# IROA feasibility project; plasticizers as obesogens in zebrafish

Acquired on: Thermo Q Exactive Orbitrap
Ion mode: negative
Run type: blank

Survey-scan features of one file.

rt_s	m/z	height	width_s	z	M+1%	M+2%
16	172.970	6.8e3	2	-	-	-
16	299.882	1.1e4	3	-	-	-
16	203.983	7.1e3	3	-	-	-
16	336.841	4.9e3	2	-	-	-
17	118.965	6.7e3	3	-	-	-
17	450.839	2.0e4	22	-	-	-
17	326.903	1.5e4	16	-	-	-
18	578.791	6.1e3	2	-	-	-
18	100.988	1.8e4	7	-	-	-
19	89.074	3.7e4	2	-	-	-
19	150.962	7.0e3	10	-	-	-
19	89.077	1.2e4	3	-	-	-
20	394.890	8.2e3	2	-	-	-
20	346.882	7.3e3	2	-	-	-
20	315.849	6.1e3	4	-	-	-
20	148.025	1.7e4	4	-	-	-
20	148.943	1.3e4	2	-	-	-
20	148.955	1.1e4	1	-	-	-
20	208.946	9.9e3	8	-	-	-
20	149.009	9.1e3	2	-	-	-
20	178.949	9.0e3	3	-	-	-
20	156.962	7.2e3	1	-	-	-
20	211.981	7.2e3	1	-	-	-
20	169.918	4.5e3	3	-	-	-
20	212.967	7.0e3	1	-	-	-
21	88.902	1.3e4	3	-	-	-
22	88.899	3.7e4	1	-	-	-
22	113.989	1.1e4	4	-	-	-
22	300.889	8.6e3	2	-	-	-
22	146.946	6.1e3	2	-	-	-
23	212.968	7.3e3	1	-	-	-
23	89.011	3.9e4	4	-	-	-
23	215.010	9.6e3	1	-	-	-
24	100.988	2.0e4	17	-	-	-
24	208.917	8.4e3	2	-	-	-
24	264.882	6.8e3	2	-	-	-
24	92.007	2.6e4	46	-	-	-
24	317.896	6.3e3	1	-	-	-
25	148.025	1.4e4	4	-	-	-
25	88.899	3.5e4	2	-	-	-
25	147.942	8.1e3	4	-	-	-
25	298.916	2.0e4	28	-	-	-
25	304.913	1.1e4	2	-	-	-
26	103.999	7.8e3	4	-	-	-
26	290.948	7.0e3	7	-	-	-
26	204.980	2.4e4	30	-	-	-
26	198.894	9.6e3	2	-	-	-
27	88.901	2.2e4	2	-	-	-
27	259.876	8.1e3	2	-	-	-
27	264.882	7.9e3	3	-	-	-
27	330.879	6.7e3	3	-	-	-
27	113.989	1.5e4	3	-	-	-
28	268.880	7.2e3	2	-	-	-
29	94.980	7.4e3	2	-	-	-
29	312.895	7.3e3	2	-	-	-
29	100.953	5.4e3	3	-	-	-
30	231.978	1.1e4	4	-	-	-
31	178.984	2.6e4	28	-	-	-
31	255.822	7.1e3	4	-	-	-
32	88.901	2.2e4	5	-	-	-
32	219.893	7.2e3	2	-	-	-
32	146.948	4.5e3	2	-	-	-
33	134.994	2.1e4	30	-	-	-
33	424.920	6.8e3	2	-	-	-
33	93.008	1.2e4	9	-	-	-
33	140.986	7.9e3	2	-	-	-
33	198.894	7.4e3	2	-	-	-
33	257.819	7.3e3	1	-	-	-
34	89.075	3.8e4	1	-	-	-
34	199.805	1.3e4	4	-	-	-
34	88.899	3.6e4	4	-	-	-
34	197.807	2.7e4	6	-	-	-
34	230.936	1.5e4	3	-	-	-
34	278.902	8.2e3	3	-	-	-
34	164.962	8.2e3	1	-	-	-
34	138.965	7.2e3	3	-	-	-
34	348.872	4.6e3	3	-	-	-
34	148.967	1.7e4	3	-	-	-
34	270.928	7.6e3	2	-	-	-
34	205.840	3.4e4	5	-	-	-
34	217.866	1.3e4	3	-	-	-
34	436.851	8.6e3	1	-	-	-
34	168.949	7.5e3	3	-	-	-
35	207.836	3.2e4	4	-	-	-
35	125.873	2.0e4	4	-	-	-
35	209.834	1.3e4	2	-	-	-
35	215.868	1.2e4	4	-	-	-
35	115.015	7.1e3	1	-	-	-
35	256.955	3.0e4	3	-	-	-
35	195.811	2.6e4	5	-	-	-
35	204.957	1.6e4	2	-	-	-
35	215.010	9.7e3	3	-	-	-
35	268.918	7.6e3	2	-	-	-
35	280.940	7.5e3	1	-	-	-
35	187.942	6.6e3	2	-	-	-
35	163.847	6.6e3	3	-	-	-
35	168.836	3.1e4	3	-	-	-
35	230.955	1.6e4	3	-	-	-
35	103.920	1.0e4	1	-	-	-
35	314.919	1.0e4	3	-	-	-
35	112.004	8.8e3	3	-	-	-
35	187.916	8.5e3	3	-	-	-
35	226.928	8.3e3	3	-	-	-
35	92.919	6.9e3	4	-	-	-
35	222.947	3.6e4	3	-	-	-
35	172.831	3.2e4	3	-	-	-
35	334.921	1.7e4	3	-	-	-
35	222.935	1.3e4	3	-	-	-
35	278.979	9.2e3	2	-	-	-
35	290.947	8.6e3	4	-	-	-
35	360.844	8.4e3	4	-	-	-
35	240.897	8.3e3	3	-	-	-
36	170.833	4.0e4	3	-	-	-
36	178.958	3.5e4	3	-	-	-
36	216.929	2.6e4	10	-	-	-
36	174.829	1.5e4	2	-	-	-
36	156.963	1.3e4	2	-	-	-
36	127.870	1.3e4	4	-	-	-
36	178.949	1.2e4	4	-	-	-
36	388.874	1.1e4	2	-	-	-
36	318.889	6.9e3	2	-	-	-
36	158.979	2.4e4	6	-	-	-
36	154.974	2.2e4	3	-	-	-
36	304.914	1.6e4	3	-	-	-
36	132.995	1.4e4	5	-	-	-
36	208.917	8.0e3	3	-	-	-
36	252.904	7.4e3	3	-	-	-
36	88.901	2.0e4	6	-	-	-
36	316.855	1.4e4	4	-	-	-
36	118.987	1.1e4	7	-	-	-
36	166.924	9.2e3	3	-	-	-
36	302.898	8.3e3	2	-	-	-
37	136.863	1.8e4	4	-	-	-
37	312.895	8.1e3	1	-	-	-
37	272.899	4.8e3	2	-	-	-
37	270.915	4.5e3	3	-	-	-
38	264.881	8.1e3	2	-	-	-
38	328.906	1.2e4	2	-	-	-
38	208.947	1.5e4	5	-	-	-
38	284.918	1.5e4	1	-	-	-
38	396.895	1.1e4	1	-	-	-
38	320.923	8.5e3	2	-	-	-
38	388.843	7.3e3	4	-	-	-
38	146.946	3.8e4	3	-	-	-
38	310.930	3.6e4	3	-	-	-
38	104.954	3.2e4	3	-	-	-
38	322.873	2.8e4	3	-	-	-
38	172.970	2.4e4	3	-	-	-
38	123.902	1.5e4	3	-	-	-
38	306.901	9.4e3	1	-	-	-
38	280.906	4.9e3	3	-	-	-
39	378.919	3.5e4	3	-	-	-
39	340.937	3.4e4	2	-	-	-
39	478.839	1.7e4	2	-	-	-
39	232.944	1.7e4	3	-	-	-
39	138.965	1.6e4	3	-	-	-
39	374.908	1.6e4	2	-	-	-
39	580.863	1.4e4	1	-	-	-
39	380.928	1.2e4	2	-	-	-
39	558.878	1.2e4	2	-	-	-
39	590.818	1.1e4	1	-	-	-
39	512.878	8.6e3	2	-	-	-
39	336.941	8.5e3	2	-	-	-
39	250.942	8.1e3	1	-	-	-
39	456.831	7.1e3	2	-	-	-
39	308.914	3.6e4	3	-	-	-
39	448.891	3.5e4	2	-	-	-
39	518.895	3.3e4	2	-	-	-
39	530.865	2.9e4	2	-	-	-
39	516.878	2.5e4	1	-	-	-
39	262.919	2.4e4	2	-	-	-
39	586.880	2.3e4	1	-	-	-
39	446.875	2.3e4	2	-	-	-
39	254.926	2.2e4	2	-	-	-
39	114.936	2.1e4	2	-	-	-
39	236.916	2.0e4	2	-	-	-
39	656.883	2.0e4	1	-	-	-
39	378.888	1.8e4	2	-	-	-
39	211.981	1.7e4	3	-	-	-
39	356.907	1.7e4	2	-	-	-
39	170.944	1.6e4	1	-	-	-
39	244.929	1.5e4	2	-	-	-
39	490.864	1.5e4	2	-	-	-
39	596.836	1.5e4	1	-	-	-
39	568.835	1.4e4	2	-	-	-
39	666.838	1.3e4	1	-	-	-
39	442.894	1.3e4	1	-	-	-
39	444.889	1.2e4	1	-	-	-
39	322.914	1.2e4	1	-	-	-
39	604.875	1.1e4	1	-	-	-
39	654.867	1.1e4	1	-	-	-
39	230.976	1.0e4	2	-	-	-
39	116.934	9.8e3	1	-	-	-
39	724.873	9.5e3	1	-	-	-
39	328.917	9.1e3	2	-	-	-
39	286.934	5.0e3	4	-	-	-
39	206.952	4.7e3	2	-	-	-
39	402.912	3.9e4	2	-	-	-
39	240.928	3.7e4	4	-	-	-
39	238.931	3.5e4	2	-	-	-
39	332.921	2.5e4	2	-	-	-
39	184.970	2.3e4	3	-	-	-
39	376.902	2.2e4	2	-	-	-
39	468.885	2.1e4	2	-	-	-
39	100.985	2.0e4	4	-	-	-
39	264.934	2.0e4	2	-	-	-
39	304.904	2.0e4	2	-	-	-
39	400.908	1.9e4	1	-	-	-
39	528.849	1.7e4	2	-	-	-
39	514.896	1.7e4	2	-	-	-
39	155.991	1.7e4	3	-	-	-
39	440.888	1.6e4	3	-	-	-
39	330.905	1.6e4	2	-	-	-
39	598.853	1.6e4	2	-	-	-
39	584.868	1.4e4	1	-	-	-
39	199.981	1.3e4	3	-	-	-
39	358.947	1.3e4	3	-	-	-
39	514.862	1.2e4	1	-	-	-
39	140.980	1.2e4	3	-	-	-
39	552.870	1.1e4	2	-	-	-
39	526.834	1.1e4	2	-	-	-
39	350.895	9.1e3	2	-	-	-
39	145.931	8.5e3	2	-	-	-
39	362.920	5.3e3	2	-	-	-
39	212.966	5.2e3	5	-	-	-
39	760.847	4.9e3	1	-	-	-
39	460.863	2.8e4	2	-	-	-
39	128.959	1.8e4	3	-	-	-
39	458.847	1.3e4	2	-	-	-
39	292.951	1.2e4	2	-	-	-
39	148.943	1.2e4	4	-	-	-
39	470.926	1.2e4	2	-	-	-
39	410.865	9.4e3	1	-	-	-
39	125.900	8.8e3	3	-	-	-
39	694.878	5.0e3	1	-	-	-
39	167.991	4.7e3	2	-	-	-
40	456.859	2.2e4	4	-	-	-
40	390.860	1.8e4	2	-	-	-
40	144.975	1.0e4	4	-	-	-
40	352.906	8.0e3	3	-	-	-
40	386.860	7.5e3	5	-	-	-
40	216.939	2.8e4	3	-	-	-
40	327.906	1.0e4	2	-	-	-
40	186.929	8.9e3	2	-	-	-
40	374.888	7.2e3	3	-	-	-
40	126.944	1.5e4	1	-	-	-
40	300.889	8.6e3	3	-	-	-
40	472.830	8.4e3	2	-	-	-
40	256.920	7.2e3	3	-	-	-
40	232.913	6.1e3	3	-	-	-
40	259.918	4.5e3	2	-	-	-
40	84.009	2.5e4	33	-	-	-
40	208.937	1.8e4	3	-	-	-
40	256.955	1.2e4	2	-	-	-
41	164.947	1.8e4	2	-	-	-
41	118.942	9.7e3	2	-	-	-
41	299.882	8.4e3	3	-	-	-
41	248.887	7.7e3	2	-	-	-
41	101.007	7.2e3	5	-	-	-
41	149.009	6.9e3	2	-	-	-
41	98.955	8.6e3	2	-	-	-
41	231.956	1.2e4	3	-	-	-
41	402.831	7.3e3	3	-	-	-
42	230.907	2.0e4	17	-	-	-
42	148.954	1.7e4	3	-	-	-
42	212.916	1.4e4	3	-	-	-
42	222.935	1.4e4	3	-	-	-
42	196.885	1.1e4	3	-	-	-
42	398.798	9.7e3	2	-	-	-
42	194.905	8.5e3	2	-	-	-
42	99.020	7.4e3	1	-	-	-
42	386.841	8.5e3	2	-	-	-
42	187.929	4.7e3	10	-	-	-
42	221.941	1.5e4	3	-	-	-
42	170.834	1.2e4	1	-	-	-
42	94.980	9.3e3	2	-	-	-
42	255.822	2.0e4	2	-	-	-
42	158.847	8.8e3	2	-	-	-
42	266.945	8.3e3	1	-	-	-
42	248.919	7.4e3	2	-	-	-
43	164.836	3.2e4	3	-	-	-
43	80.974	1.7e4	3	-	-	-
43	233.905	1.6e4	6	-	-	-
43	238.914	7.7e3	6	-	-	-
43	321.902	7.5e3	2	-	-	-
43	172.830	4.5e3	2	-	-	-
43	146.010	4.5e3	3	-	-	-
43	180.881	1.8e4	5	-	-	-
43	257.819	1.6e4	2	-	-	-
43	324.900	1.0e4	3	-	-	-
43	332.827	9.0e3	4	-	-	-
43	230.882	7.7e3	2	-	-	-
43	89.024	1.6e4	8	-	-	-
43	143.915	1.1e4	3	-	-	-
43	88.901	2.6e4	3	-	-	-
43	136.910	2.3e4	28	-	-	-
43	450.840	1.3e4	14	-	-	-
43	78.958	1.3e4	4	-	-	-
43	227.900	9.7e3	1	-	-	-
43	208.917	8.3e3	1	-	-	-
44	121.030	1.0e4	3	-	-	-
44	142.928	7.1e3	6	-	-	-
44	187.905	1.7e4	6	-	-	-
44	111.020	5.0e3	1	-	-	-
44	186.917	1.8e4	17	-	-	-
44	243.990	6.9e3	1	-	-	-
44	320.887	3.0e4	30	-	-	-
44	278.980	2.7e4	5	-	-	-
44	215.996	1.7e4	3	-	-	-
44	334.842	1.5e4	11	-	-	-
44	172.006	1.5e4	3	-	-	-
44	178.018	9.8e3	1	-	-	-
44	388.874	8.9e3	5	-	-	-
44	179.014	8.7e3	2	-	-	-
44	150.026	7.9e3	2	-	-	-
44	148.919	7.8e3	9	-	-	-
44	258.971	4.9e3	2	-	-	-
44	140.994	4.5e3	2	-	-	-
45	247.004	3.9e4	2	1	22	-
45	201.006	3.9e4	2	-	-	-
45	176.005	3.0e4	2	-	-	-
45	146.923	1.6e4	6	-	-	-
45	151.022	1.6e4	2	-	-	-
45	466.813	1.6e4	9	-	-	-
45	87.925	1.6e4	24	-	-	-
45	218.031	1.4e4	1	-	-	-
45	291.013	1.3e4	1	-	-	-
45	204.017	1.3e4	1	-	-	-
45	290.015	1.2e4	2	-	-	-
45	274.983	1.0e4	1	-	-	-
45	190.001	9.7e3	2	-	-	-
45	189.915	9.7e3	3	-	-	-
45	229.980	8.8e3	2	-	-	-
45	107.013	7.5e3	2	-	-	-
45	203.998	4.0e4	2	-	-	-
45	246.008	4.0e4	2	-	-	-
45	131.998	3.1e4	4	-	-	-
45	245.012	1.6e4	2	-	-	-
45	186.970	1.5e4	2	-	-	-
45	229.916	1.1e4	2	-	-	-
45	188.985	1.1e4	2	-	-	-
45	127.870	9.9e3	1	-	-	-
45	240.884	9.6e3	2	-	-	-
45	219.028	9.5e3	2	-	-	-
45	262.038	9.2e3	1	-	-	-
45	290.861	7.9e3	6	-	-	-
45	178.997	7.4e3	2	-	-	-
45	214.014	2.2e4	2	-	-	-
45	230.976	2.0e4	2	-	-	-
45	213.018	1.8e4	2	-	-	-
45	238.892	1.2e4	2	-	-	-
45	174.986	1.2e4	2	-	-	-
45	125.873	1.1e4	2	-	-	-
45	190.999	9.6e3	1	-	-	-
45	145.931	8.6e3	2	-	-	-
45	173.990	7.5e3	1	-	-	-
45	259.863	7.1e3	5	-	-	-
45	156.963	4.5e3	9	-	-	-
45	290.948	4.4e3	5	-	-	-
45	187.861	1.6e4	3	-	-	-
45	160.989	1.1e4	3	-	-	-
45	284.918	1.0e4	3	-	-	-
45	197.985	9.6e3	2	-	-	-
45	208.917	8.2e3	2	-	-	-
45	175.905	7.7e3	2	-	-	-
46	189.858	1.3e4	2	-	-	-
46	134.990	1.1e4	3	-	-	-
46	234.904	1.0e4	4	-	-	-
46	260.969	9.7e3	2	-	-	-
46	198.894	4.4e3	3	-	-	-
46	376.817	8.7e3	4	-	-	-
46	231.978	3.4e4	5	-	-	-
46	231.894	2.4e4	26	-	-	-
46	171.910	1.4e4	7	-	-	-
46	170.974	1.2e4	5	-	-	-
46	328.907	7.5e3	2	-	-	-
47	197.807	2.0e4	13	-	-	-
47	318.871	1.5e4	14	-	-	-
47	199.805	9.6e3	2	-	-	-
47	170.833	4.5e3	3	-	-	-
47	308.863	1.4e4	6	-	-	-
47	88.901	2.1e4	3	-	-	-
47	195.811	1.8e4	6	-	-	-
47	101.007	7.7e3	3	-	-	-
48	290.948	6.8e3	1	-	-	-
48	316.856	8.8e3	2	-	-	-
49	170.871	2.2e4	20	-	-	-
49	336.859	1.3e4	10	-	-	-
49	82.971	8.3e3	2	-	-	-
49	102.020	6.9e3	4	-	-	-
49	196.894	1.5e4	11	-	-	-
49	238.878	7.7e3	2	-	-	-
49	88.899	3.2e4	2	-	-	-
49	128.878	1.1e4	2	-	-	-
50	89.077	2.1e4	4	-	-	-
50	172.868	1.6e4	13	-	-	-
50	101.007	8.7e3	1	-	-	-
51	123.902	7.7e3	2	-	-	-
51	226.928	8.1e3	1	-	-	-
51	88.901	2.6e4	2	-	-	-
